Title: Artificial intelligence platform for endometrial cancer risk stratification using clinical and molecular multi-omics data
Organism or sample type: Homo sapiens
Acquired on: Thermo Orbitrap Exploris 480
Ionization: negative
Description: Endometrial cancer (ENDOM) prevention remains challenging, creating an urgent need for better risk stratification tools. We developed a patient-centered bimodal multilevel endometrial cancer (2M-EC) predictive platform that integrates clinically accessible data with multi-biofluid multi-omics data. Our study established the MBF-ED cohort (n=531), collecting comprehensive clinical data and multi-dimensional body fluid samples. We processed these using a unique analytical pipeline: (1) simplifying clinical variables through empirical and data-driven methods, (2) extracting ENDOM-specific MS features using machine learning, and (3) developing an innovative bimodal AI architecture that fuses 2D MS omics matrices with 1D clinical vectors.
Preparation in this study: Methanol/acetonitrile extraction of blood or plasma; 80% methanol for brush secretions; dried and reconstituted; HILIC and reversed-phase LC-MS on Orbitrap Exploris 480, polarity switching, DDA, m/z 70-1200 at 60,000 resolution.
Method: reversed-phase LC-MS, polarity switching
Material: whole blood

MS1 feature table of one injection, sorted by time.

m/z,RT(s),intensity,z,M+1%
99.926,589,6.5e6,-,-
102.932,589,3.5e6,-,-
771.517,589,2.5e6,1,37
478.398,589,2.3e6,-,-
463.379,589,1.9e6,-,-
137.987,589,1.5e6,-,-
200.859,589,1.3e6,-,-
365.267,589,9.5e5,-,-
196.855,589,8.6e5,-,-
71.068,589,6.0e5,-,-
750.543,590,3.4e6,1,46
355.285,590,3.0e6,-,-
264.140,590,1.3e6,-,-
356.288,590,1.2e6,-,-
618.436,590,7.1e5,-,-
869.555,590,1.2e6,1,46
766.570,590,7.8e5,-,-
579.499,591,3.7e6,1,40
716.523,591,2.9e6,1,49
433.368,591,2.4e6,1,31
437.267,591,2.1e6,1,32
745.502,591,1.4e6,1,65
636.447,591,1.2e6,-,-
831.586,592,3.1e6,1,53
349.241,592,2.4e6,1,23
599.499,592,1.4e6,-,-
453.395,592,1.3e6,-,-
419.256,592,9.6e5,-,-
804.565,592,6.2e5,-,-
351.163,592,5.9e5,-,-
116.921,592,4.7e6,-,-
423.384,592,1.9e6,1,44
569.478,592,1.8e6,1,48
117.936,592,6.2e5,-,-
828.612,592,6.0e5,1,43
121.029,593,1.8e6,-,-
361.311,593,1.3e6,1,36
517.426,593,1.1e6,1,35
295.264,593,7.9e5,-,-
577.374,594,3.3e6,1,35
